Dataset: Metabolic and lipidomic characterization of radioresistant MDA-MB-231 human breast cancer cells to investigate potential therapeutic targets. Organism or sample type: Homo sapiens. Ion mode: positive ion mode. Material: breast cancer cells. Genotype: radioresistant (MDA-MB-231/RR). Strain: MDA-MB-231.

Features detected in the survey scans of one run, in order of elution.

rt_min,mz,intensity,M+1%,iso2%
0.43,616.8,2.2e4,-,-
0.43,778.4,2.1e4,-,-
0.43,818.2,4.1e4,-,-
0.43,816.9,3.5e4,-,-
0.43,748.5,2.5e4,-,-
0.43,806.8,2.5e4,-,-
0.43,704.1,2.1e4,-,-
0.43,1041.6,2.1e4,-,-
0.43,812.3,2.0e4,-,-
0.43,816.1,3.0e4,-,-
0.43,595.6,2.8e4,-,-
0.43,842.6,1.9e4,-,-
0.44,815.7,2.7e4,-,-
0.44,686.3,2.3e4,-,-
0.44,746.0,2.0e4,-,-
0.44,594.0,3.7e4,-,-
0.44,718.5,2.9e4,-,-
0.44,763.2,2.6e4,-,-
0.44,586.5,2.2e4,-,-
0.44,750.3,2.0e4,-,-
0.44,592.4,3.0e4,-,-
0.44,1038.9,2.7e4,-,-
0.44,823.9,1.9e4,-,-
0.44,762.7,3.5e4,-,-
0.44,814.8,3.0e4,-,-
0.44,684.1,2.8e4,-,-
0.44,822.6,2.2e4,-,-
0.44,504.6,2.2e4,-,-
0.44,693.2,2.0e4,-,-
0.45,612.9,2.9e4,49,-
0.45,783.5,2.8e4,-,-
0.45,797.2,2.4e4,-,-
0.45,579.9,2.1e4,-,-
0.45,830.8,2.0e4,-,-
0.45,670.7,2.0e4,-,-
0.45,685.2,2.7e4,-,-
0.45,639.7,2.2e4,-,-
0.45,752.4,2.0e4,-,-
0.45,632.6,2.0e4,-,-
0.45,1015.0,2.5e4,-,-
0.45,706.7,2.3e4,-,-
0.45,564.0,2.2e4,-,-
0.45,1033.2,2.1e4,-,-
0.45,625.4,2.6e4,-,-
0.45,832.6,4.2e4,-,-
0.45,799.9,3.7e4,-,-
0.45,824.1,2.4e4,-,-
0.45,607.3,2.3e4,-,-
0.45,777.7,2.1e4,-,-
0.45,843.1,2.0e4,-,-
0.46,1035.9,3.2e4,-,-
0.46,808.1,2.8e4,-,-
0.46,612.7,2.7e4,-,-
0.46,504.6,2.4e4,-,-
0.46,797.5,2.4e4,-,-
0.46,782.5,3.5e4,-,-
0.46,795.8,3.1e4,-,-
0.46,752.5,2.1e4,75,-
0.46,747.5,2.0e4,-,-
0.46,779.3,2.0e4,-,-
0.46,578.8,3.8e4,-,-
0.46,758.2,3.7e4,-,-
0.46,625.0,2.8e4,-,-
0.46,626.6,2.6e4,-,-
0.46,592.0,2.3e4,-,-
0.46,809.5,2.3e4,-,-
0.46,825.5,2.1e4,-,-
0.46,773.6,2.0e4,-,-
0.46,609.6,3.2e4,-,-
0.46,835.2,3.0e4,-,-
0.46,789.8,2.5e4,-,-
0.46,792.2,2.3e4,-,-
0.46,811.7,2.2e4,-,-
0.46,754.5,2.1e4,-,-
0.46,826.3,2.1e4,-,-
0.46,591.2,2.1e4,-,-
0.46,627.0,3.0e4,-,-
0.46,484.8,2.4e4,-,-
0.46,703.2,2.2e4,-,-
0.46,1031.6,2.1e4,73,-
0.46,848.4,2.1e4,-,-
0.47,677.4,2.3e4,-,-
0.47,744.4,2.2e4,-,-
0.47,836.2,2.2e4,-,-
0.47,813.5,2.0e4,-,-
0.47,627.4,2.0e4,-,-
0.47,1037.2,2.7e4,89,-
0.47,1168.4,2.5e4,57,-
0.47,810.4,2.5e4,-,-
0.47,1071.2,2.5e4,-,-
0.47,485.0,2.3e4,-,-
0.47,562.6,2.0e4,-,-
0.47,686.5,2.8e4,-,-
0.47,783.1,2.3e4,-,-
0.47,684.1,2.2e4,-,-
0.47,733.5,3.8e4,-,-
0.47,592.8,3.6e4,-,-
0.47,734.5,3.5e4,-,-
0.47,774.9,3.4e4,69,-
0.47,832.8,2.9e4,-,-
0.47,808.5,2.9e4,-,-
0.47,676.9,2.5e4,-,-
0.47,836.7,2.3e4,-,-
0.47,790.6,2.0e4,-,-
0.47,671.6,2.0e4,-,-
0.48,732.1,3.2e4,-,-
0.48,782.7,2.8e4,-,-
0.48,805.6,2.4e4,-,-
0.48,805.1,3.3e4,-,-
0.48,894.9,2.6e4,-,-
0.48,825.0,2.5e4,-,-
0.48,777.2,2.2e4,-,-
0.48,600.8,2.0e4,-,-
0.48,747.4,1.9e4,-,-
0.48,532.2,3.8e4,-,-
0.48,578.0,3.1e4,-,-
0.48,810.7,2.4e4,-,-
0.48,1042.5,2.3e4,-,-
0.48,844.5,2.0e4,-,-
0.48,704.5,2.5e4,-,-
0.48,784.2,2.5e4,-,-
0.48,1169.3,2.4e4,65,-
0.48,641.0,2.2e4,-,-
0.48,1041.5,2.1e4,83,-
0.48,815.3,2.4e4,-,-
0.48,704.4,2.4e4,-,-
0.48,598.9,2.1e4,-,-
0.48,595.7,2.0e4,-,-
0.48,812.7,1.9e4,-,-
0.49,762.6,4.0e4,-,-
0.49,746.4,3.5e4,-,-
0.49,768.4,3.1e4,-,-
0.49,841.2,2.3e4,-,-
0.49,622.1,2.0e4,-,-
0.49,671.0,2.0e4,-,-
0.49,730.5,2.4e4,-,-
0.49,564.2,2.4e4,-,-
0.49,585.9,2.1e4,-,-
0.49,836.3,2.1e4,-,-
0.49,640.6,2.1e4,-,-
0.49,850.4,2.0e4,76,-
0.49,590.8,2.0e4,-,-
0.49,686.7,2.0e4,-,-
0.49,1014.5,3.3e4,-,-
0.49,577.4,2.8e4,-,-
0.49,624.5,2.7e4,-,-
0.49,612.3,2.3e4,-,-
0.49,822.3,2.1e4,-,-
0.49,895.6,3.0e4,-,-
0.49,834.0,2.8e4,-,-
0.49,897.0,2.7e4,-,-
0.49,687.1,2.4e4,-,-
0.49,826.9,2.2e4,-,-
0.49,596.2,2.2e4,-,-
0.49,730.6,2.1e4,-,-
0.49,1035.5,3.1e4,-,-
0.49,1014.3,2.8e4,-,-
0.49,744.4,2.4e4,-,-
0.49,687.5,2.3e4,61,-
0.49,623.3,2.1e4,-,-
0.49,606.6,2.0e4,-,-
0.49,705.5,2.0e4,-,-
0.50,782.5,3.2e4,67,-
0.50,821.1,3.0e4,-,-
0.50,775.2,2.9e4,-,-
0.50,986.3,2.7e4,-,-
0.50,721.4,2.5e4,60,-
0.50,806.2,2.5e4,49,-
0.50,799.9,3.5e4,-,-
0.50,590.5,2.9e4,-,-
0.50,754.5,2.4e4,-,-
0.50,814.3,2.2e4,-,-
0.50,642.0,2.1e4,-,-
0.50,799.1,3.2e4,-,-
0.50,1037.6,2.2e4,-,-
0.50,1169.4,2.0e4,-,-
0.50,796.4,2.6e4,-,-
0.50,1019.1,2.1e4,-,-
0.50,1039.8,2.1e4,75,-
0.50,582.8,2.0e4,-,-
0.50,758.1,3.2e4,-,-
0.50,811.4,2.3e4,-,-
0.50,1033.9,2.2e4,-,-
0.50,1015.7,2.0e4,-,-
0.51,822.6,2.6e4,-,-
0.51,836.6,2.2e4,-,-
0.51,817.2,3.7e4,-,-
0.51,1040.2,3.0e4,51,-
0.51,720.8,2.5e4,-,-
0.51,752.4,2.2e4,-,-
0.51,639.1,2.1e4,-,-
0.51,594.1,3.2e4,-,-
0.51,833.9,2.6e4,-,-
0.51,813.5,2.4e4,-,-
0.51,735.5,2.3e4,-,-
0.51,616.7,2.2e4,-,-
0.51,1056.4,2.0e4,-,-
0.51,532.2,4.2e4,-,-
0.51,627.0,2.8e4,62,-
0.51,815.4,2.7e4,-,-
